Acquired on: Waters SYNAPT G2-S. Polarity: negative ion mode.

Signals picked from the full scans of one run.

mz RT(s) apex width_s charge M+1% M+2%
679.3901 559 1.3e3 20 - - -
337.2398 560 2.1e3 6 - - -
317.2125 561 7.9e3 5 1 20 -
327.1915 562 4.7e3 6 - - -
297.2442 563 7.1e3 9 1 22 -
342.2004 563 1.4e3 29 - - -
689.4076 564 1.1e4 9 1 42 -
705.3815 564 2.9e3 11 1 42 -
465.3060 564 2.2e3 67 1 34 -
721.3443 564 1.4e3 5 - - -
765.3307 565 1.2e3 13 - - -
742.5508 566 2.2e3 51 - - -
441.2543 566 1.5e3 33 - - -
664.3959 566 1.3e3 19 - - -
735.4138 567 7.9e3 6 1 50 10
766.3427 567 2.2e3 11 - - -
440.1290 567 1.2e3 31 - - -
667.4255 569 1.8e5 9 1 40 9
767.3507 569 1.5e4 8 1 52 36
993.6207 569 7.6e3 8 1 54 21
1007.6368 569 4.8e3 9 1 56 -
751.3856 569 2.3e3 9 1 57 -
1015.6054 569 2.3e3 10 - - -
691.4172 569 1.7e3 13 - - -
979.6039 569 1.5e3 6 1 40 -
771.3476 569 1.5e3 10 1 55 -
723.3462 569 1.3e3 10 - - -
319.2300 570 1.3e4 22 1 20 -
478.2959 570 2.3e3 5 - - -
323.1898 570 1.6e3 37 1 24 -
927.4323 571 2.8e3 4 - - -
361.2387 571 1.4e3 7 - - -
395.2608 571 1.3e3 16 - - -
165.0405 573 2.1e4 4 1 17 7
149.0093 573 1.2e4 4 - - -
438.3003 573 4.5e3 4 1 25 -
470.0209 573 2.5e3 4 - - -
167.0197 573 2.1e3 3 - - -
150.0095 573 1.6e3 4 - - -
487.0249 573 1.3e3 4 - - -
492.9913 574 1.6e3 5 - - -
473.1171 574 1.6e3 37 - - -
1186.7760 574 1.4e3 27 - - -
649.4143 575 3.7e3 13 1 48 17
687.3833 575 1.8e3 16 - - -
271.2287 575 1.6e3 5 - - -
250.1451 577 4.8e4 4 1 14 -
794.5593 577 7.6e3 4 1 50 -
464.3158 580 2.8e3 5 - - -
295.2285 580 2.7e3 12 1 20 -
299.2596 581 7.4e3 15 1 20 -
471.3826 583 6.7e4 5 1 29 -
751.5689 583 4.4e3 5 1 55 22
543.3140 583 2.6e3 4 1 36 -
539.3697 583 2.1e3 3 - - -
451.3084 583 1.7e3 4 - - -
777.6024 584 1.6e3 7 - - -
417.2656 584 1.3e3 10 - - -
264.1607 585 2.8e3 13 1 30 -
458.4236 586 6.7e3 5 1 32 -
249.1497 586 4.1e3 5 - - -
415.3232 589 2.0e3 9 1 45 -
663.3943 590 4.8e3 9 1 39 -
687.3728 590 3.6e3 6 1 38 -
347.1871 590 1.3e3 7 - - -
671.3966 591 1.0e4 12 1 43 -
797.3467 592 3.0e3 5 1 43 -
732.3347 592 2.3e3 5 - - -
941.4492 592 2.1e3 5 - - -
748.3339 592 1.3e3 5 - - -
445.2943 592 1.3e3 7 - - -
731.3301 592 1.3e3 6 - - -
649.4147 593 1.8e5 7 1 40 10
333.2080 593 1.2e5 5 1 21 3
315.1973 593 6.8e4 6 1 19 4
749.3411 593 2.6e4 5 1 55 25
717.4024 593 2.1e4 4 1 42 12
271.2070 593 1.7e4 6 1 22 -
975.6101 593 7.9e3 6 1 69 30
189.1283 593 7.9e3 5 - - -
733.3765 593 5.4e3 5 1 51 21
989.6274 593 5.2e3 6 1 65 30
233.1186 593 5.0e3 6 1 12 -
997.5999 593 2.6e3 6 - - -
790.3403 593 2.5e3 4 1 34 -
961.5938 593 2.4e3 5 1 68 40
313.1724 593 2.3e3 8 - - -
789.3333 593 2.1e3 6 - - -
785.3903 593 2.0e3 5 1 37 -
1023.6261 593 1.7e3 5 1 54 -
383.1854 593 1.7e3 6 - - -
369.1746 593 1.4e3 7 - - -
767.3553 593 1.3e3 8 - - -
801.3627 593 1.2e3 4 - - -
321.2444 594 1.6e4 5 1 23 -
349.2028 595 2.6e3 6 - - -
207.1029 595 2.2e3 5 - - -
